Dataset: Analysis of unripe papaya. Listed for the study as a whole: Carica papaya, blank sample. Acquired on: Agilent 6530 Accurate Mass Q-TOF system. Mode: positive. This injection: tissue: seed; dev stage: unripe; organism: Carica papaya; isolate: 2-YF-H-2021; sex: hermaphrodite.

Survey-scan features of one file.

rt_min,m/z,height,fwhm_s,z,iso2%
5.27,182.978,1.6e3,6,-,-
5.29,128.951,1.4e3,10,-,-
5.35,130.965,1.8e3,26,-,-
5.37,195.122,1.4e3,8,-,-
5.37,128.951,1.4e3,7,-,-
5.37,310.128,1.2e3,14,-,-
5.37,153.950,1.2e3,3,-,-
5.38,175.976,1.3e3,12,-,-
5.38,250.118,1.3e3,10,-,-
5.40,182.979,1.9e3,10,-,-
5.42,168.086,1.9e3,7,-,-
5.42,168.089,1.7e3,2,-,-
5.42,149.059,1.5e3,4,-,-
5.44,328.140,3.5e3,6,-,-
5.44,153.948,1.5e3,5,-,-
5.46,152.035,1.7e3,42,-,-
5.46,120.166,1.5e3,7,-,-
5.47,328.135,3.6e3,16,-,-
5.47,131.048,2.2e3,11,-,-
5.47,149.058,1.8e3,4,-,-
5.48,128.025,1.5e3,21,-,-
5.50,130.963,1.8e3,5,-,-
5.51,149.055,1.4e3,4,-,-
5.58,185.064,1.3e3,25,-,-
5.62,182.972,1.2e3,2,-,-
5.62,158.001,2.3e3,28,-,-
5.62,128.950,1.5e3,32,-,-
5.66,182.979,1.8e3,4,-,-
5.66,128.023,1.3e3,3,-,-
5.67,129.020,1.3e3,31,-,-
5.69,153.947,1.4e3,14,-,-
5.76,223.985,1.3e3,20,-,-
5.78,128.024,1.5e3,27,-,-
5.81,153.031,1.3e3,19,-,-
5.81,88.931,1.2e3,3,-,-
5.84,175.974,1.3e3,20,-,-
5.86,182.974,1.6e3,2,-,-
5.86,232.979,1.2e3,12,-,-
5.89,182.978,1.8e3,2,-,-
5.89,153.947,1.4e3,24,-,-
5.89,129.021,1.4e3,15,-,-
5.93,328.138,1.3e3,2,-,-
5.95,182.975,1.4e3,2,-,-
5.98,153.032,1.4e3,22,-,-
6.04,182.978,1.5e3,6,-,-
6.07,68.982,1.3e3,17,-,-
6.08,128.950,1.6e3,6,-,-
6.09,66.019,1.2e3,9,-,-
6.11,223.986,1.4e3,6,-,-
6.14,158.000,1.9e3,39,-,-
6.18,182.974,1.7e3,2,-,-
6.21,153.947,1.7e3,22,-,-
6.21,128.949,1.3e3,2,-,-
6.28,128.950,1.4e3,13,-,-
6.32,232.977,1.3e3,20,-,-
6.36,129.019,1.2e3,1,-,-
6.36,175.974,1.2e3,27,-,-
6.38,186.955,1.2e3,5,-,-
6.39,158.000,1.8e3,4,-,-
6.39,129.020,1.3e3,4,-,-
6.40,128.951,1.2e3,4,-,-
6.41,232.978,1.2e3,18,-,-
6.43,182.977,1.8e3,25,-,-
6.44,153.032,1.2e3,28,-,-
6.47,158.001,2.0e3,9,-,-
6.47,129.022,1.4e3,6,-,-
6.56,128.024,1.6e3,61,-,-
6.57,169.050,1.2e3,4,-,-
6.60,129.020,1.3e3,7,-,-
6.62,153.948,1.8e3,14,-,-
6.63,116.051,1.3e3,4,-,-
6.64,185.064,1.2e3,11,-,-
6.68,96.960,1.9e3,5,-,-
6.74,182.973,1.5e3,2,-,-
6.75,140.954,1.4e3,10,-,-
6.75,175.975,1.3e3,2,-,-
6.76,232.977,1.3e3,13,-,-
6.79,128.951,1.6e3,20,-,-
6.79,129.022,1.4e3,9,-,-
6.81,175.975,1.2e3,5,-,-
6.84,223.986,1.5e3,12,-,-
6.84,128.949,1.4e3,3,-,-
6.84,149.042,1.2e3,35,-,-
6.86,152.035,1.5e3,20,-,-
6.87,158.000,2.1e3,19,-,-
6.87,182.978,1.9e3,6,-,-
6.88,219.131,1.7e3,8,-,-
6.89,116.052,1.4e3,4,-,-
6.89,153.032,1.3e3,22,-,-
6.93,129.021,1.3e3,15,-,-
6.94,128.950,1.2e3,3,-,-
6.95,182.975,1.8e3,2,-,-
6.96,128.952,1.2e3,3,-,-
6.97,155.032,1.5e3,11,-,-
7.03,153.948,1.5e3,72,-,-
7.04,232.977,1.5e3,5,-,-
7.08,185.063,1.3e3,28,-,-
7.09,158.000,2.0e3,13,-,-
7.10,152.035,1.6e3,19,-,-
7.10,232.976,1.2e3,2,-,-
